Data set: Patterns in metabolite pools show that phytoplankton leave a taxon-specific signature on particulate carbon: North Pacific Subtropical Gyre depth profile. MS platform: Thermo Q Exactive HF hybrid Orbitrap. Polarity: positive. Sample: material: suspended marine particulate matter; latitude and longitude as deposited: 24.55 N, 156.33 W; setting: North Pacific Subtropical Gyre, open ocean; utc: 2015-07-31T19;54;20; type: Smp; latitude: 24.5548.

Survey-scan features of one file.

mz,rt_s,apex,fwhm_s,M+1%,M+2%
151.035,35,5.4e8,2,5,14
128.020,35,8.3e7,2,2,14
152.036,35,6.8e7,2,7,6
192.062,35,3.6e7,2,5,12
110.009,35,3.1e7,2,3,12
169.046,35,1.4e7,2,10,12
129.020,35,9.9e6,2,6,-
146.030,35,9.5e6,2,10,11
177.016,35,4.7e6,2,-,-
193.063,35,3.8e6,2,12,-
111.010,35,3.4e6,2,-,-
180.574,35,3.2e6,3,-,-
197.041,35,2.8e6,1,-,-
323.091,35,2.5e6,2,-,-
156.014,35,2.5e6,2,-,-
273.462,35,2.0e6,2,56,-
105.004,35,1.5e6,2,-,-
351.955,35,1.4e6,2,-,-
352.453,35,1.3e6,2,-,-
178.015,35,1.1e6,2,-,-
231.108,35,1.1e6,3,-,-
352.953,35,1.0e6,2,-,-
170.041,35,9.2e5,2,-,-
100.025,36,3.8e7,3,2,17
167.013,36,3.0e7,2,4,-
125.987,36,1.1e7,2,-,-
118.035,36,9.6e6,2,13,16
143.997,36,5.4e6,2,-,-
316.978,36,3.8e6,2,27,29
270.972,36,3.7e6,3,20,30
218.993,36,2.9e6,2,-,-
297.952,36,2.3e6,2,41,-
103.051,36,1.9e6,2,-,-
208.040,36,1.8e6,2,-,-
126.006,36,1.7e6,2,-,-
278.961,36,1.6e6,2,44,-
176.026,36,1.6e6,2,-,-
134.082,36,1.0e6,3,-,-
281.451,36,1.0e6,2,-,-
359.443,36,1.0e6,2,-,-
198.479,36,1.0e6,2,-,-
219.991,36,8.7e5,2,-,-
300.975,36,8.3e5,2,-,-
267.453,36,8.3e5,2,-,-
111.533,36,7.8e5,3,-,-
123.041,36,5.1e8,2,4,15
94.046,36,2.8e8,2,1,-
164.067,36,1.2e8,2,7,15
141.051,36,8.6e7,3,3,15
124.041,36,6.6e7,2,5,4
174.527,36,6.1e7,2,24,-
95.044,36,4.8e7,2,-,-
94.546,36,3.9e7,2,-,-
139.018,36,2.9e7,2,4,-
94.547,36,2.4e7,2,-,-
175.526,36,1.9e7,2,-,-
165.068,36,1.6e7,2,8,7
142.052,36,1.1e7,2,7,5
244.024,36,9.6e6,2,-,-
101.026,36,5.3e6,2,-,-
133.500,36,4.9e6,2,-,-
95.546,36,4.2e6,2,-,-
288.983,36,4.1e6,2,19,24
180.575,36,3.6e6,2,19,-
114.559,36,2.8e6,3,-,-
294.464,36,2.7e6,2,-,-
314.977,36,2.4e6,2,62,-
104.031,36,2.3e6,2,-,-
159.560,36,2.1e6,3,-,-
138.028,36,2.0e6,2,-,-
155.513,36,1.9e6,2,-,-
294.964,36,1.7e6,2,-,-
203.998,36,1.7e6,3,-,-
197.006,36,1.6e6,2,-,-
431.936,36,1.4e6,2,-,-
338.929,36,1.4e6,2,-,-
246.022,36,1.3e6,2,-,-
299.474,36,1.3e6,2,-,-
183.018,36,1.2e6,2,-,-
102.533,36,1.1e6,2,-,-
176.524,36,1.1e6,2,-,-
255.009,36,1.1e6,2,-,-
306.957,36,1.0e6,2,-,-
291.961,36,9.2e5,2,-,-
176.027,36,9.2e5,2,-,-
438.402,36,8.7e5,2,52,-
299.443,36,8.7e5,2,-,-
292.625,36,8.3e5,2,86,-
374.946,36,8.2e5,2,-,-
484.374,36,8.1e5,2,-,-
311.999,36,8.0e5,3,-,-
359.943,36,7.9e5,2,-,-
103.549,36,7.7e5,2,-,-
102.034,36,9.9e7,2,-,-
154.014,36,8.3e7,2,22,-
162.002,36,4.3e7,2,1,3
180.073,36,3.3e7,2,2,-
155.012,36,2.7e7,2,-,-
97.992,36,2.6e7,2,-,-
182.516,36,2.5e7,2,-,-
163.019,36,2.3e7,2,22,-
202.997,36,1.8e7,2,3,14
236.985,36,1.2e7,2,33,-
122.548,36,1.0e7,2,-,-
90.527,36,1.0e7,2,-,-
142.506,36,9.9e6,2,-,-
150.495,36,9.7e6,2,10,-
244.974,36,9.0e6,2,25,-
102.536,36,8.5e6,2,-,-
262.050,36,8.2e6,3,8,13
242.484,36,7.3e6,2,25,-
151.511,36,7.1e6,2,19,-
188.062,36,5.9e6,2,17,-
234.495,36,5.5e6,2,34,-
168.565,36,5.1e6,2,-,-
304.942,36,4.5e6,2,44,-
222.987,36,4.5e6,2,46,-
237.983,36,4.4e6,2,35,-
181.072,36,4.1e6,3,18,-
162.503,36,4.0e6,2,12,-
195.040,36,3.8e6,2,19,-
317.467,36,3.7e6,2,53,-
221.008,36,3.7e6,3,-,-
218.975,36,3.6e6,2,-,-
325.455,36,3.4e6,2,53,-
183.514,36,3.1e6,2,-,-
296.953,36,3.1e6,2,-,-
257.498,36,3.0e6,2,42,-
302.453,36,2.8e6,2,39,-
224.460,36,2.8e6,2,-,-
312.931,36,2.6e6,2,35,-
116.002,36,2.5e6,2,-,-
243.483,36,2.4e6,2,-,-
143.505,36,2.4e6,2,-,-
183.016,36,2.3e6,2,-,-
172.024,36,2.3e6,3,-,-
311.458,36,2.3e6,2,29,-
235.494,36,2.3e6,2,30,-
297.454,36,2.3e6,2,-,-
318.465,36,2.2e6,2,45,-
143.006,36,2.1e6,2,-,-
332.604,36,2.1e6,2,70,-
223.986,36,2.0e6,2,27,-
332.272,36,1.9e6,2,-,-
295.462,36,1.9e6,2,38,-
190.505,36,1.9e6,2,-,-
337.264,36,1.8e6,1,58,-
326.454,36,1.8e6,2,35,-
233.466,36,1.8e6,2,-,-
225.477,36,1.8e6,2,42,-
162.504,36,1.7e6,2,27,-
331.938,36,1.7e6,2,-,-
185.005,36,1.7e6,2,-,-
156.011,36,1.7e6,2,-,-
130.998,36,1.6e6,2,-,-
312.456,36,1.6e6,2,-,-
290.944,36,1.6e6,2,46,-
140.003,36,1.5e6,2,-,-
377.435,36,1.5e6,2,62,-
152.510,36,1.4e6,2,-,-
378.434,36,1.4e6,2,43,-
101.053,36,1.4e6,3,-,-
305.959,36,1.4e6,3,-,-
134.499,36,1.3e6,2,-,-
337.930,36,1.3e6,2,75,-
315.976,36,1.3e6,2,54,-
303.451,36,1.2e6,2,-,-
332.955,36,1.2e6,2,-,-
386.923,36,1.2e6,1,-,-
436.915,36,1.2e6,2,43,49
313.947,36,1.2e6,2,58,-
408.920,36,1.2e6,2,38,-
303.469,36,1.1e6,2,47,-
196.039,36,1.1e6,3,-,-
278.027,36,1.1e6,2,-,-
310.441,36,1.1e6,2,-,-
258.497,36,1.1e6,2,-,-
165.508,36,1.1e6,2,-,-
262.998,36,1.1e6,2,-,-
322.966,36,1.0e6,2,-,-
493.362,36,1.0e6,2,-,-
503.871,36,1.0e6,2,91,-
437.404,36,1.0e6,2,67,-
502.871,36,1.0e6,1,-,-
216.472,36,1.0e6,2,-,-
167.549,36,9.9e5,2,-,-
319.447,36,9.9e5,1,-,-
239.034,36,9.8e5,2,-,-
105.493,36,9.8e5,2,-,-
134.001,36,9.6e5,2,-,-
350.913,36,9.4e5,2,-,-
306.459,36,9.3e5,2,-,-
492.363,36,9.3e5,2,63,-
457.868,36,9.2e5,2,87,-
373.916,36,9.2e5,2,-,-
226.475,36,8.5e5,2,-,-
491.363,36,8.5e5,1,83,-
327.976,36,8.3e5,2,-,-
307.431,36,8.2e5,2,-,-
114.498,36,8.1e5,2,-,-
